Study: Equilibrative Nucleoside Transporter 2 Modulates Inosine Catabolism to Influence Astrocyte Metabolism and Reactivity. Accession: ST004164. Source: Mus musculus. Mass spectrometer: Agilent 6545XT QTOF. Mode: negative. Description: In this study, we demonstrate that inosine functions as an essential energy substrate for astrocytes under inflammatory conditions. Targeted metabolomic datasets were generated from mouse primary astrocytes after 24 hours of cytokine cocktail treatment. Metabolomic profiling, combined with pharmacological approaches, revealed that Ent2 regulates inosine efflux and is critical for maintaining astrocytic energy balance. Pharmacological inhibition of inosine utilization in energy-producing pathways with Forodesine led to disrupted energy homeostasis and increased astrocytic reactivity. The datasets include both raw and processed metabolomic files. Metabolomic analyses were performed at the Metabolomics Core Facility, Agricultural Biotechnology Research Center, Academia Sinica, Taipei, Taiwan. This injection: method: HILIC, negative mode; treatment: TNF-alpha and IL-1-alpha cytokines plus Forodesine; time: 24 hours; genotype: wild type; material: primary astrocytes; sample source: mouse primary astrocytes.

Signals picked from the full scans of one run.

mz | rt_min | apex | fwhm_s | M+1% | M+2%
201.0 | 0.95 | 3.5e2 | 7 | - | -
338.8 | 0.99 | 7.3e2 | 14 | - | -
336.8 | 1.09 | 7.7e2 | 14 | - | -
69.0 | 1.13 | 1.6e4 | 16 | - | -
215.9 | 1.21 | 2.7e3 | 4 | - | -
217.9 | 1.21 | 1.6e3 | 5 | - | -
198.9 | 1.22 | 1.3e3 | 4 | - | -
200.9 | 1.22 | 6.8e2 | 4 | - | -
220.9 | 1.23 | 2.1e4 | 5 | - | -
222.9 | 1.23 | 1.1e4 | 5 | - | -
69.0 | 1.23 | 3.2e3 | 4 | - | -
236.9 | 1.23 | 2.9e3 | 4 | - | -
238.9 | 1.23 | 2.2e3 | 4 | - | -
224.9 | 1.23 | 1.5e3 | 4 | - | -
113.0 | 1.23 | 8.7e2 | 6 | - | -
83.0 | 1.24 | 2.2e5 | 4 | - | -
59.0 | 1.24 | 1.2e3 | 4 | - | -
98.9 | 1.25 | 3.3e6 | 4 | 0 | -
100.9 | 1.25 | 9.9e5 | 4 | 0 | -
85.0 | 1.25 | 5.3e4 | 4 | - | -
114.0 | 1.25 | 5.5e3 | 4 | - | -
354.0 | 1.25 | 5.6e2 | 2 | - | -
240.9 | 1.25 | 4.2e2 | 3 | - | -
67.0 | 1.25 | 9.0e3 | 4 | - | -
249.0 | 1.25 | 2.0e3 | 45 | - | -
217.0 | 1.25 | 4.7e2 | 3 | - | -
173.0 | 1.25 | 4.5e2 | 3 | - | -
62.0 | 1.26 | 5.6e3 | 3 | - | -
77.0 | 1.26 | 3.3e3 | 5 | - | -
255.2 | 1.26 | 2.6e3 | 4 | 19 | -
141.0 | 1.26 | 1.2e3 | 4 | - | -
183.9 | 1.26 | 8.8e2 | 2 | - | -
283.3 | 1.26 | 6.3e2 | 5 | - | -
201.0 | 1.26 | 6.0e2 | 4 | - | -
227.1 | 1.26 | 5.4e2 | 4 | - | -
199.2 | 1.27 | 7.1e3 | 2 | - | -
344.0 | 1.27 | 2.4e3 | 2 | - | -
229.0 | 1.28 | 4.6e3 | 2 | - | -
146.0 | 1.28 | 6.0e2 | 4 | - | -
75.0 | 1.29 | 2.9e3 | 2 | - | -
134.0 | 1.30 | 8.1e2 | 2 | - | -
171.1 | 1.44 | 7.5e2 | 8 | - | -
78.9 | 1.45 | 7.7e2 | 6 | - | -
229.0 | 1.45 | 7.1e2 | 5 | - | -
80.9 | 1.49 | 7.2e2 | 7 | - | -
344.0 | 1.49 | 7.2e2 | 6 | - | -
80.0 | 1.49 | 4.4e2 | 7 | - | -
130.0 | 1.50 | 9.1e2 | 7 | - | -
239.0 | 1.51 | 6.9e3 | 7 | 7 | 7
124.0 | 1.52 | 1.5e3 | 7 | - | -
217.0 | 1.56 | 4.4e2 | 33 | - | -
97.1 | 1.62 | 3.4e2 | 5 | - | -
134.0 | 1.67 | 1.3e3 | 10 | - | -
141.0 | 1.71 | 1.2e3 | 22 | - | -
119.0 | 1.74 | 7.6e2 | 39 | - | -
201.0 | 1.75 | 3.7e2 | 6 | - | -
121.0 | 1.81 | 1.3e3 | 24 | - | -
165.0 | 1.81 | 3.5e2 | 6 | - | -
87.0 | 1.82 | 4.5e2 | 8 | - | -
129.1 | 1.84 | 1.0e3 | 10 | - | -
198.0 | 1.86 | 4.0e3 | 4 | - | -
92.9 | 1.87 | 2.1e3 | 3 | - | -
134.9 | 1.87 | 2.0e3 | 3 | - | -
94.9 | 1.87 | 1.4e3 | 2 | - | -
136.9 | 1.87 | 7.9e2 | 3 | - | -
181.0 | 1.87 | 4.6e2 | 6 | - | -
135.0 | 1.87 | 4.5e2 | 2 | - | -
258.9 | 1.88 | 3.1e3 | 2 | 16 | -
257.9 | 1.88 | 9.0e2 | 3 | - | -
146.0 | 1.88 | 8.0e2 | 3 | - | -
200.0 | 1.89 | 2.1e3 | 4 | - | -
199.0 | 1.89 | 6.7e2 | 2 | - | -
234.0 | 1.89 | 4.9e2 | 2 | - | -
199.0 | 1.89 | 1.6e3 | 3 | - | -
97.0 | 1.89 | 1.4e3 | 10 | - | -
199.0 | 2.05 | 9.9e2 | 4 | - | -
258.9 | 2.09 | 3.3e3 | 5 | 17 | 10
146.0 | 2.09 | 1.5e3 | 4 | - | -
83.0 | 2.09 | 1.3e4 | 9 | - | -
134.9 | 2.09 | 1.4e3 | 7 | - | -
94.9 | 2.09 | 1.2e3 | 9 | - | -
67.0 | 2.09 | 7.5e2 | 16 | - | -
257.9 | 2.09 | 7.3e2 | 5 | - | -
232.9 | 2.09 | 5.1e2 | 5 | - | -
98.9 | 2.10 | 2.4e5 | 33 | 0 | 25
85.0 | 2.10 | 4.2e3 | 7 | - | -
92.9 | 2.10 | 2.0e3 | 8 | - | -
136.9 | 2.12 | 6.8e2 | 8 | - | -
162.8 | 2.14 | 4.0e2 | 6 | - | -
157.0 | 2.17 | 4.8e2 | 6 | - | -
164.1 | 2.18 | 3.6e2 | 5 | - | -
267.1 | 2.19 | 5.2e2 | 12 | - | -
89.0 | 2.24 | 9.5e2 | 6 | - | -
355.1 | 2.28 | 4.3e2 | 10 | - | -
216.1 | 2.34 | 1.3e3 | 4 | - | -
159.1 | 2.34 | 8.3e2 | 5 | - | -
260.1 | 2.35 | 2.2e3 | 5 | 12 | -
218.1 | 2.38 | 8.1e2 | 5 | - | -
154.9 | 2.39 | 3.5e2 | 7 | - | -
130.1 | 2.41 | 8.7e2 | 17 | - | -
